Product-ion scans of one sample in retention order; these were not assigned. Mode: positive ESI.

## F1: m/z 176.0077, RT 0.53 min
data = [(95.0078,1000),(104.0134,501),(116.0042,416),(125.0097,356),(86.0038,315),(86.9922,216),(146.0063,175),(87.9981,104),(107.0008,95),(96.0045,65)]

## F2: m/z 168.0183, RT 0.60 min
data = [(101.9983,1000),(108.0155,574),(99.9999,320),(103.9971,192),(138.9874,188),(79.0192,157),(84.9853,145),(95.0190,142),(91.9827,136),(138.0163,136)]

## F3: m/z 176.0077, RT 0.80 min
data = [(95.0082,1000),(104.0133,479),(125.0096,250),(86.0027,207),(116.0044,189),(96.0018,180),(76.9991,164),(105.0148,81),(106.9998,73),(108.0656,59)]

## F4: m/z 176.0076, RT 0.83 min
data = [(95.0079,1000),(104.0136,703),(86.0041,565),(116.0038,438),(125.0121,226),(86.9916,116),(137.0024,81),(106.9994,80),(109.0221,55),(95.1193,53)]

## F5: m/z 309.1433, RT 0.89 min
data = [(147.0809,1000),(121.0658,124),(188.9761,117),(284.0481,73),(172.0263,71),(91.0552,70),(117.0565,63),(146.9293,63),(170.9934,63),(215.0861,56)]

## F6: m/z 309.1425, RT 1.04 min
data = [(147.0800,1000),(121.0628,294),(158.0960,156),(119.0829,144),(170.9516,133),(110.0267,127),(129.0702,120),(148.0847,99),(156.9783,93),(91.0559,91)]

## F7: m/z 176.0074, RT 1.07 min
data = [(95.0091,1000),(104.0145,307),(86.0029,282),(116.0048,220),(77.0003,210),(125.0105,171),(117.9996,107),(154.9742,89),(96.0006,87),(97.0070,59)]

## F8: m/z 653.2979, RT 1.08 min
data = [(327.1570,1000),(309.1439,703),(164.1054,449),(146.0960,255),(165.0927,203),(291.1331,185),(107.0479,175),(147.0791,172),(310.1475,168),(182.1164,167)]

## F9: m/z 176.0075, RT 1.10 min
data = [(95.0077,1000),(104.0138,385),(86.0036,365),(116.0050,193),(76.9979,123),(86.9937,78),(118.0014,75),(125.0069,73),(97.0010,66),(83.0118,48)]

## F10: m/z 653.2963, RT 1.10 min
data = [(327.1523,1000),(309.1421,984),(164.1046,446),(291.1359,338),(147.0791,337),(182.1190,271),(165.0894,152),(310.1460,143),(145.0628,107),(107.0499,100)]

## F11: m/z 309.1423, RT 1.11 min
data = [(147.0799,1000),(148.0831,249),(188.9757,165),(121.0655,150),(91.0540,126),(158.0957,122),(74.9316,95),(119.0841,80),(145.0653,64),(230.9117,58)]

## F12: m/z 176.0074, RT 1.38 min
data = [(95.0095,1000),(104.0144,518),(116.0047,224),(86.0023,140),(86.9936,96),(116.9955,79),(99.9455,52),(118.9934,50),(105.0138,50)]

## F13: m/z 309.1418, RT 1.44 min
data = [(147.0798,1000),(148.0836,211),(121.0647,125),(119.0879,112),(170.9567,71),(117.0770,69),(91.0571,66),(146.0958,53)]

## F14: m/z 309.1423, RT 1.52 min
data = [(147.0800,1000),(148.0855,159),(121.0650,114),(91.0560,105),(228.1040,46)]

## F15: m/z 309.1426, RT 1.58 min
data = [(147.0795,1000),(148.0849,184),(91.0542,105),(121.0639,92),(119.0478,42),(119.0865,42)]

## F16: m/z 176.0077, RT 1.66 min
data = [(95.0082,1000),(104.0140,515),(116.0055,440),(86.0035,161),(105.0116,131),(125.0085,123),(86.9901,102),(96.0070,83),(116.9921,54),(72.9897,44)]

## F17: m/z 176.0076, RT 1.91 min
data = [(95.0083,1000),(104.0138,462),(116.0054,455),(86.0027,391),(96.0040,107),(86.9920,73),(125.0100,70),(77.0017,64),(79.0211,62),(105.0098,55)]

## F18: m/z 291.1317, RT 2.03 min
data = [(291.1347,1000),(203.0791,150),(276.1088,140),(231.1109,95),(193.0974,85),(217.0919,82),(190.0778,63),(204.0887,61),(219.1097,57),(216.0982,57)]

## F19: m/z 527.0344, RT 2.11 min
data = [(389.0213,1000),(303.0376,452),(371.0113,393),(237.0379,368),(223.0284,188),(345.0291,187),(285.0272,183),(241.0383,182),(257.0314,149),(329.0191,137)]

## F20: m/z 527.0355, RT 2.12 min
data = [(389.0221,1000),(237.0399,599),(303.0378,520),(345.0324,343),(285.0305,332),(371.0103,293),(255.0504,292),(241.0372,254),(329.0161,243),(223.0273,194)]

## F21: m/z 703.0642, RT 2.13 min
data = [(389.0226,1000),(407.0304,512),(303.0396,334),(449.0274,296),(285.0309,257),(371.0084,240),(329.0163,235),(547.0397,234),(259.0486,224),(529.0337,211)]

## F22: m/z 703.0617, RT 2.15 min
data = [(389.0214,1000),(407.0331,544),(241.0379,405),(449.0255,335),(285.0283,313),(547.0428,310),(303.0383,308),(371.0095,273),(565.0477,263),(259.0488,252)]

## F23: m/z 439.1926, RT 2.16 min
data = [(195.0664,1000),(196.0705,824),(311.1097,798),(167.0714,722),(139.0416,421),(312.1208,335),(168.0751,232),(139.0783,210),(235.0951,203),(197.0805,182)]

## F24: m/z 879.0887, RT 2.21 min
data = [(547.0417,1000),(389.0228,715),(529.0331,615),(565.0462,547),(303.0380,503),(329.0208,425),(285.0264,392),(345.0329,336),(311.0068,252),(625.0499,252)]

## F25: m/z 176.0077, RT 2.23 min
data = [(95.0088,1000),(104.0134,706),(86.0039,413),(116.0045,386),(86.9931,208),(96.0028,127),(125.0109,106),(146.0068,74),(139.0171,69),(76.9981,55)]

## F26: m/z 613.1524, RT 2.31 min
data = [(151.0383,1000),(109.0288,239),(152.0415,226),(127.0392,221),(314.0539,221),(296.0434,205),(332.0645,149),(261.0315,146),(205.0696,134),(482.0999,122)]

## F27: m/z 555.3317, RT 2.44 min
data = [(301.1797,1000),(477.3223,694),(357.2058,286),(355.2261,259),(302.1833,251),(95.0846,208),(459.3097,208),(329.2075,183),(299.1605,130),(300.1695,110)]

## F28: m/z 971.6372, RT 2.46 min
data = [(477.3203,1000),(301.1783,914),(355.2256,301),(357.2049,229),(478.3232,209),(302.1818,177),(459.3097,174),(329.2104,148),(299.1632,124),(441.2988,108)]

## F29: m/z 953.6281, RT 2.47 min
data = [(477.3198,1000),(301.1783,987),(355.2248,351),(357.2025,243),(478.3228,240),(459.3085,218),(302.1809,202),(299.1634,156),(329.2104,148),(441.2979,127)]

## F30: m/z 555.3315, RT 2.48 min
data = [(301.1772,1000),(477.3182,525),(357.2042,330),(299.1604,215),(302.1812,188),(478.3177,180),(459.3112,161),(355.2231,133),(441.2926,121),(199.1490,114)]

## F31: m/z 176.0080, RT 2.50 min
data = [(95.0084,1000),(104.0128,572),(116.0043,187),(86.0027,164),(125.0112,116),(86.9912,83),(146.0048,73)]

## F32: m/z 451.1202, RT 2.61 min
data = [(237.0369,1000),(219.0240,425),(91.0531,326),(107.0511,220),(119.0476,206),(95.0474,161),(139.0419,150),(238.0370,123),(150.0334,110),(218.9847,97)]

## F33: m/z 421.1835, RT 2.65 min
data = [(421.1854,1000),(205.0864,542),(315.1227,410),(139.0361,270),(191.0677,257),(215.0652,169),(135.0427,156),(214.0591,154),(177.0606,150),(161.0576,139)]

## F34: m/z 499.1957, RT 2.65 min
data = [(421.1845,1000),(139.0379,322),(422.1881,203),(205.0839,197),(315.1194,165),(293.0996,81),(313.1060,78),(191.0695,76),(83.0489,60),(275.0868,58)]

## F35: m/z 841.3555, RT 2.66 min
data = [(421.1863,1000),(139.0389,244),(422.1893,213),(205.0821,173),(315.1228,160),(293.1024,146),(206.0842,66),(345.1354,56),(313.0967,55),(191.0628,53)]

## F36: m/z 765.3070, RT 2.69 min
data = [(345.1335,1000),(216.0749,443),(130.0643,247),(214.0604,242),(346.1386,211),(421.1826,141),(170.0573,108),(139.0392,84),(131.0674,62),(217.0780,57)]

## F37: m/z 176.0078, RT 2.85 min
data = [(95.0079,1000),(86.0027,491),(116.0057,381),(104.0125,319),(125.0086,207),(106.9982,111),(96.0031,109),(146.0055,52)]

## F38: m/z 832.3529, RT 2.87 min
data = [(427.1718,1000),(428.1732,312),(299.0858,203),(429.1775,42)]

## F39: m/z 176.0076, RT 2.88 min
data = [(95.0084,1000),(104.0137,927),(86.0032,374),(116.0048,305),(86.9921,198),(125.0102,168),(95.9996,151),(76.9975,95),(77.9894,74),(129.0065,53)]

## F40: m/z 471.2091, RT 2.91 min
data = [(312.1217,1000),(193.0484,261),(313.1246,102),(194.0486,49),(340.1159,44),(221.0678,44),(91.0546,42)]

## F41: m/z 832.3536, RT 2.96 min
data = [(427.1716,1000),(832.3594,727),(299.0876,467),(353.0986,453),(428.1743,314),(354.1034,104),(300.0935,104),(401.1573,95),(429.1784,47),(703.2731,44)]

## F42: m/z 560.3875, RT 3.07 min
data = [(272.1854,1000),(172.1688,799),(254.1733,564),(273.1878,113),(154.1583,94),(137.1327,93),(173.1722,81),(95.0847,77),(101.0230,70),(155.1422,62)]

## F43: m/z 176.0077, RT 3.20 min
data = [(95.0093,1000),(104.0134,395),(116.0056,360),(86.0035,261),(96.0002,211),(125.0105,132),(107.0122,54)]

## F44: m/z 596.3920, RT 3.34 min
data = [(308.1823,1000),(311.2021,796),(312.2068,174),(309.1884,150),(179.0718,47)]

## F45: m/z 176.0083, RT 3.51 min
data = [(95.0076,1000),(104.0143,439),(116.0060,349),(86.0042,272),(86.9929,135),(95.9980,113),(97.9969,85),(146.0069,69),(95.0877,57),(106.9980,53)]

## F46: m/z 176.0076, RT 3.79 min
data = [(95.0087,1000),(86.0037,329),(116.0041,288),(95.9999,194),(104.0110,161),(107.9904,139),(77.9879,131),(117.0058,75),(110.9657,69),(99.0021,60)]

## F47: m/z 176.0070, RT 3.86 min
data = [(95.0089,1000),(104.0144,434),(116.0032,268),(125.0096,110),(96.0000,80),(85.9900,64),(86.0123,61),(77.9899,59),(86.9929,55),(147.0092,55)]

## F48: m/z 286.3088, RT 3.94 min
data = [(286.3120,1000),(190.9632,174),(203.7943,113),(87.0415,95),(152.9419,88),(188.0621,59),(186.9269,52)]

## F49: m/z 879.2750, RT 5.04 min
data = [(471.1048,1000),(172.1150,453),(473.1035,230),(116.0521,170),(472.1071,147)]

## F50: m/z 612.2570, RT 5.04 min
data = [(172.1130,1000),(116.0517,376),(204.0866,299),(174.1116,266),(236.0582,231),(128.1482,134),(299.0568,86),(225.2561,84),(130.0703,83),(357.0692,78)]

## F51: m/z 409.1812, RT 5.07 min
data = [(172.1146,1000),(204.0876,526),(116.0519,248),(89.0420,156),(240.8771,60),(128.1397,57),(148.0221,47),(336.2394,47),(118.0481,47)]

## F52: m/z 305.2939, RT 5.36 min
data = [(305.2951,1000),(221.2000,346),(149.1063,202),(135.0917,157),(137.1065,142),(136.0998,128),(222.2052,117),(150.1135,68),(290.2733,55),(163.1229,54)]

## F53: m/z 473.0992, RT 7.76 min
data = [(473.1012,1000),(172.1154,464),(116.0521,346),(288.0350,163),(389.0623,102),(286.0349,92),(197.9876,83),(286.0161,69),(128.1412,68),(118.0465,59)]

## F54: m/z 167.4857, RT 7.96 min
data = [(101.9966,1000),(100.0019,769),(108.0172,550),(138.9907,276),(100.9956,166),(109.0035,146),(120.9280,107),(121.9849,106),(87.0189,102),(110.0120,100)]

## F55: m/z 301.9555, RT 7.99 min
data = [(223.9452,1000),(134.9587,742),(152.9646,640),(155.0234,488),(165.0085,405),(154.9497,227),(134.9209,226),(161.9441,219),(136.9343,213),(133.9485,206)]

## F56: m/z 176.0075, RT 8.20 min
data = [(95.0091,1000),(86.0029,398),(104.0140,330),(125.0093,118),(116.0053,106),(77.0002,91),(86.9931,80),(146.0098,72),(136.9546,61),(109.9860,51)]

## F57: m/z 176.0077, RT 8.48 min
data = [(95.0079,1000),(104.0131,349),(86.0035,250),(116.0049,150),(86.9935,142),(95.9986,101),(76.9978,75),(125.0051,43)]

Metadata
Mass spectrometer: Maxis II HD Bruker q-TOF
Run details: run type: standard; material: 8-hydroxy-3-(4-oxopentyl)-3,4-dihydroisochromen-1-one
Title: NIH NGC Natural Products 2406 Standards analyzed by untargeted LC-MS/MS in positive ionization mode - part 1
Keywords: Natural Products, NIH, Standards, Spectral libraries, Pure compounds
MassIVE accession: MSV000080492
